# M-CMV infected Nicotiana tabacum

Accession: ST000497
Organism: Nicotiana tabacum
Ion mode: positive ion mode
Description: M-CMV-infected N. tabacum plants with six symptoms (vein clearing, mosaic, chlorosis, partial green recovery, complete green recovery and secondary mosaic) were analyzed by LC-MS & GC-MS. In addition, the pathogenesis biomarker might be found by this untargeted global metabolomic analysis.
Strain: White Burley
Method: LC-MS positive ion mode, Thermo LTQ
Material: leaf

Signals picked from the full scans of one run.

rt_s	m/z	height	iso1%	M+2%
316	667.6	3.5e4	-	-
316	307.3	2.7e4	-	-
316	695.7	2.4e4	-	-
316	856.7	1.8e4	-	-
316	535.5	1.5e4	-	-
316	913.0	1.5e4	71	-
316	930.0	1.3e4	-	-
316	759.6	1.2e4	-	-
316	803.8	1.2e4	-	-
317	673.6	6.0e4	53	16
317	668.3	5.2e4	-	-
317	774.8	2.2e4	-	-
317	907.2	1.8e4	-	-
317	795.6	1.5e4	-	-
317	685.4	1.3e4	-	-
317	915.1	1.2e4	-	-
317	735.4	1.2e4	-	-
317	533.6	1.2e4	-	-
317	352.3	4.8e4	-	-
317	963.2	2.6e4	-	-
317	718.3	2.4e4	-	-
317	494.7	2.4e4	49	-
317	492.4	2.2e4	-	-
317	723.9	2.2e4	-	-
317	491.5	2.1e4	-	-
317	364.6	2.0e4	-	-
317	680.6	1.6e4	-	-
317	898.8	1.3e4	-	-
317	789.9	1.1e4	-	-
317	745.7	1.1e4	-	-
318	389.4	1.9e4	-	-
318	682.7	1.7e4	-	-
318	861.8	1.4e4	-	-
318	921.5	1.3e4	-	-
318	841.5	1.2e4	-	-
318	526.8	6.1e4	-	-
318	738.1	2.2e4	-	-
318	642.8	1.5e4	-	-
318	216.2	1.3e4	-	-
319	904.7	2.1e4	-	-
319	859.7	1.6e4	-	-
319	555.4	5.1e4	-	-
319	618.6	3.7e4	64	-
319	327.3	3.3e4	-	-
319	221.3	1.6e4	-	-
319	650.4	1.4e4	-	-
319	639.4	1.3e4	-	-
319	149.1	3.7e4	-	-
319	322.4	2.8e4	-	-
319	575.7	1.8e4	-	-
319	503.7	1.6e4	-	-
319	635.6	1.4e4	-	-
319	628.6	1.2e4	-	-
319	440.7	1.1e4	-	-
320	294.4	4.5e4	-	-
320	505.3	4.2e4	-	-
320	994.9	2.1e4	-	-
320	979.5	1.7e4	-	-
320	895.9	1.6e4	-	-
320	612.8	1.4e4	-	-
320	493.4	1.4e4	-	-
320	497.7	1.3e4	-	-
320	690.8	1.3e4	-	-
320	603.6	1.3e4	-	-
320	483.5	1.2e4	-	-
320	958.9	1.1e4	-	-
320	487.3	1.1e4	-	-
320	801.7	1.1e4	-	-
320	352.3	3.6e4	-	-
320	310.3	3.5e4	-	-
320	989.9	1.9e4	-	-
320	286.3	1.4e4	-	-
320	974.8	1.3e4	-	-
320	686.7	1.1e4	-	-
320	973.8	1.1e4	-	-
320	948.7	1.1e4	-	-
321	391.3	4.5e4	-	-
321	574.8	4.0e4	-	-
321	272.4	3.6e4	-	-
321	833.8	2.7e4	-	-
321	652.7	2.5e4	-	-
321	351.5	2.4e4	-	-
321	959.9	2.4e4	-	-
321	908.7	1.9e4	-	-
321	276.3	1.6e4	-	-
321	729.7	1.2e4	-	-
321	101.1	1.2e4	-	-
321	602.4	1.2e4	-	-
321	649.7	1.2e4	-	-
321	622.6	1.1e4	-	-
321	406.5	1.1e4	-	-
321	901.8	1.1e4	-	-
321	673.6	3.3e4	-	-
321	668.1	2.5e4	-	-
321	862.1	2.3e4	-	-
321	832.8	2.2e4	-	-
321	775.9	1.7e4	53	-
321	988.8	1.6e4	-	-
321	969.8	1.5e4	-	-
321	618.0	1.5e4	-	-
321	647.1	1.4e4	-	-
321	784.4	1.3e4	-	-
321	582.3	1.1e4	-	-
321	421.5	4.8e4	-	-
321	895.1	1.7e4	-	-
321	934.9	1.6e4	-	-
321	719.4	1.4e4	-	-
321	698.8	1.3e4	-	-
321	677.7	1.1e4	-	-
321	444.4	1.1e4	-	-
321	641.7	1.1e4	-	-
322	550.9	4.4e4	-	-
322	905.7	2.1e4	-	-
322	912.6	2.0e4	91	-
322	856.2	1.8e4	-	-
322	927.9	1.4e4	-	-
322	919.0	1.3e4	-	-
322	626.3	3.5e4	-	-
322	705.8	3.1e4	-	-
322	122.9	1.6e4	-	-
322	930.8	1.6e4	-	-
322	244.3	1.4e4	-	-
322	781.8	1.4e4	-	-
322	657.7	1.2e4	-	-
323	312.3	2.4e4	-	-
323	683.1	2.1e4	-	-
323	786.7	1.4e4	-	-
323	403.5	1.3e4	-	-
323	520.4	1.2e4	-	-
323	597.6	1.2e4	-	-
323	427.4	1.1e4	-	-
323	372.3	1.1e4	-	-
323	960.6	5.1e4	-	-
323	681.2	2.5e4	-	-
323	969.0	1.6e4	-	-
323	394.5	1.3e4	-	-
323	812.7	1.1e4	-	-
323	310.3	5.7e4	26	-
323	386.2	3.3e4	-	-
323	353.3	3.1e4	-	-
323	387.4	2.0e4	-	-
323	388.4	1.6e4	-	-
323	676.7	1.5e4	-	-
323	955.9	1.5e4	-	-
323	962.4	1.4e4	-	-
323	874.7	1.3e4	-	-
323	354.4	1.3e4	-	-
323	783.6	1.1e4	-	-
324	511.6	5.7e4	-	-
324	631.8	4.2e4	-	-
324	627.2	3.1e4	-	-
324	834.9	2.0e4	-	-
324	835.9	1.8e4	-	-
324	923.8	1.4e4	-	-
324	677.3	1.4e4	-	-
324	904.5	4.2e4	-	-
324	854.2	3.5e4	-	-
324	403.1	2.9e4	-	-
324	961.6	2.9e4	47	-
324	371.4	2.6e4	-	-
324	231.2	2.5e4	-	-
324	911.8	2.4e4	87	-
324	393.5	2.2e4	-	-
324	606.9	1.7e4	-	-
324	730.6	1.6e4	-	-
324	871.7	1.4e4	-	-
324	642.0	1.4e4	-	-
324	567.5	1.4e4	-	-
324	245.3	1.4e4	-	-
324	404.3	1.3e4	-	-
324	375.4	1.3e4	-	-
324	952.9	1.3e4	-	-
324	411.3	1.2e4	-	-
324	667.6	1.1e4	-	-
325	993.2	5.5e4	33	-
325	633.6	5.2e4	-	-
325	300.3	4.8e4	-	-
325	993.9	3.3e4	-	-
325	586.7	2.9e4	-	-
325	541.6	2.6e4	-	-
325	233.3	2.0e4	-	-
325	396.5	1.9e4	-	-
325	907.0	1.7e4	-	-
325	975.7	1.7e4	-	-
325	589.5	1.4e4	-	-
325	419.3	1.4e4	-	-
325	918.8	1.3e4	-	-
325	917.7	1.3e4	-	-
325	788.7	1.2e4	-	-
325	639.9	1.2e4	-	-
325	570.5	1.1e4	-	-
325	215.3	1.7e4	-	-
325	988.0	1.4e4	-	-
325	652.4	1.4e4	-	-
325	721.1	1.3e4	-	-
325	585.4	1.3e4	-	-
325	840.2	1.3e4	-	-
325	981.4	1.2e4	-	-
326	959.9	3.8e4	-	-
326	752.7	3.0e4	44	-
326	625.8	2.8e4	-	-
326	598.3	2.7e4	-	-
326	845.9	2.7e4	45	-
326	954.8	2.5e4	-	-
326	927.0	1.5e4	-	-
326	389.4	1.5e4	-	-
326	608.3	1.5e4	-	-
326	985.9	1.4e4	-	-
326	755.9	1.3e4	-	-
326	944.6	1.2e4	-	-
326	653.5	1.2e4	-	-
326	624.6	1.1e4	-	-
326	664.5	3.3e4	-	-
326	620.6	2.8e4	-	-
326	576.6	2.8e4	-	-
326	708.4	2.8e4	-	-
326	665.7	2.3e4	-	-
326	476.4	2.0e4	-	-
326	875.0	1.3e4	-	-
326	409.4	1.3e4	-	-
326	748.5	1.1e4	-	-
326	95.7	5.0e4	-	-
326	671.7	3.7e4	-	-
326	954.5	2.8e4	-	-
326	488.6	2.7e4	52	-
326	444.5	2.2e4	42	-
326	493.5	1.4e4	-	-
326	902.2	1.4e4	-	-
326	549.8	1.3e4	-	-
326	581.7	1.2e4	-	-
326	400.4	1.1e4	-	-
327	907.7	6.2e4	65	-
327	882.8	6.0e4	49	-
327	390.3	2.8e4	-	-
327	353.4	2.4e4	-	-
327	819.8	2.0e4	-	-
327	836.9	1.9e4	-	-
327	815.8	1.9e4	-	-
327	558.3	1.8e4	-	-
327	984.2	1.8e4	-	-
327	670.1	1.6e4	-	-
327	821.6	1.3e4	-	-
327	896.8	1.1e4	-	-
327	544.5	1.1e4	-	-
327	980.9	1.1e4	-	-
327	431.3	1.1e4	-	-
327	314.3	3.8e4	-	-
327	765.7	2.9e4	-	-
327	982.6	1.6e4	-	-
327	258.3	1.5e4	-	-
327	311.4	1.2e4	-	-
328	313.7	5.7e4	-	-
328	319.3	4.4e4	-	-
328	591.6	4.3e4	46	-
328	644.7	2.7e4	-	-
328	769.6	2.6e4	-	-
328	719.8	2.6e4	-	-
328	865.8	2.1e4	-	-
328	859.9	2.0e4	-	-
328	760.5	1.8e4	-	-
328	856.7	1.8e4	-	-
328	758.2	1.7e4	-	-
328	563.7	1.6e4	-	-
328	869.5	1.6e4	-	-
328	828.9	1.5e4	-	-
328	241.2	1.4e4	-	-
328	976.9	1.3e4	-	-
328	842.8	1.2e4	-	-
328	873.9	1.2e4	-	-
328	975.9	1.1e4	-	-
328	717.6	5.3e4	-	-
328	853.9	4.8e4	72	-
328	885.9	4.7e4	-	-
328	645.7	2.3e4	-	-
328	337.5	2.0e4	-	-
328	831.8	1.6e4	75	-
328	838.7	1.4e4	-	-
328	839.8	1.4e4	-	-
328	342.4	1.2e4	-	-
329	336.3	4.9e4	-	-
329	994.5	3.1e4	95	-
329	395.5	2.6e4	-	-
329	652.9	2.2e4	-	-
329	605.6	2.0e4	-	-
329	930.0	1.9e4	-	-
329	651.9	1.6e4	-	-
329	749.6	1.5e4	-	-
329	200.2	1.5e4	-	-
329	607.3	1.3e4	-	-
329	335.5	1.2e4	-	-
329	990.9	1.1e4	-	-
329	535.5	1.1e4	-	-
329	320.3	2.5e4	-	-
329	618.5	2.4e4	-	-
329	756.5	1.8e4	-	-
329	994.1	4.0e4	75	-
329	890.3	2.8e4	-	-
329	165.0	2.2e4	-	-
329	231.2	1.7e4	-	-
329	398.3	1.6e4	-	-
329	819.0	1.3e4	-	-
329	513.6	1.2e4	-	-
330	829.8	5.1e4	-	-
330	936.3	4.3e4	-	-
330	695.7	4.2e4	-	-
330	680.9	3.7e4	-	-
330	663.9	3.6e4	-	-
330	884.1	2.6e4	-	-
330	619.6	2.5e4	50	-
330	567.3	2.1e4	-	-
330	915.8	1.9e4	-	-
330	980.5	1.8e4	-	-
330	804.9	1.6e4	-	-
330	784.2	1.6e4	-	-
330	628.5	1.6e4	-	-
330	737.6	1.6e4	-	-
330	609.6	1.5e4	-	-
330	658.7	1.4e4	-	-
330	814.7	1.4e4	-	-
330	806.3	1.2e4	-	-
330	642.7	1.2e4	-	-
330	899.6	1.1e4	-	-
330	788.6	1.1e4	-	-
330	779.7	3.8e4	-	-
330	652.4	3.8e4	-	-
330	986.0	2.1e4	-	-
330	710.7	1.6e4	-	-
331	478.5	6.0e4	20	-
331	393.5	4.2e4	41	-
331	610.5	4.1e4	-	-
331	426.2	3.3e4	-	-
331	647.0	3.0e4	-	-
331	846.8	2.7e4	-	-
331	981.9	2.3e4	-	-
331	730.2	2.2e4	68	-
331	709.8	2.1e4	-	-
331	776.9	2.0e4	-	-
331	812.8	2.0e4	52	-
331	775.1	1.7e4	-	-
331	774.0	1.6e4	-	-
331	751.8	1.6e4	-	-
331	294.5	1.5e4	-	-
331	978.5	1.5e4	-	-
331	754.1	1.4e4	-	-
331	570.0	1.4e4	-	-
331	553.6	1.3e4	-	-
331	921.7	1.3e4	-	-
331	545.7	1.2e4	-	-
331	285.3	1.1e4	-	-
331	431.4	1.1e4	-	-
331	659.6	5.9e4	-	-
331	965.0	4.8e4	-	-
331	679.7	4.4e4	-	-
331	810.7	4.3e4	-	-
331	905.9	3.9e4	-	-
331	722.9	3.6e4	-	-
331	159.0	3.5e4	-	-
331	861.8	3.4e4	-	-
331	615.7	2.9e4	48	-
331	500.5	2.9e4	-	-
331	797.9	2.7e4	-	-
331	840.1	2.5e4	-	-
331	855.9	2.5e4	-	-
331	954.7	2.5e4	-	-
331	623.6	2.1e4	-	-
331	657.7	2.1e4	-	-
331	636.7	2.0e4	-	-
331	775.9	2.0e4	-	-
331	837.9	1.8e4	-	-
331	952.6	1.7e4	-	-
331	919.0	1.7e4	-	-
331	821.9	1.6e4	-	-
331	820.8	1.5e4	-	-
331	363.2	1.3e4	-	-
331	614.7	1.2e4	-	-
331	780.7	6.4e4	47	-
331	677.7	6.3e4	-	-
331	583.6	6.2e4	35	-
331	887.4	6.1e4	-	-
331	671.5	5.4e4	-	-
331	852.8	4.7e4	-	-
331	958.5	4.4e4	76	-
331	634.6	4.3e4	-	-
331	722.7	4.3e4	-	-
331	845.8	4.3e4	65	-
331	590.6	4.2e4	-	-
331	653.7	4.2e4	-	-
331	859.7	3.2e4	-	-
331	384.5	2.9e4	-	-
331	833.4	2.6e4	-	-
331	686.6	2.6e4	-	-
331	963.3	2.6e4	-	-
331	727.7	2.4e4	-	-
331	986.4	2.2e4	62	-
331	328.3	2.2e4	-	-
331	507.6	2.0e4	-	-
331	624.8	2.0e4	-	-
331	729.7	2.0e4	-	-
331	783.5	1.9e4	-	-
331	675.6	1.8e4	57	-
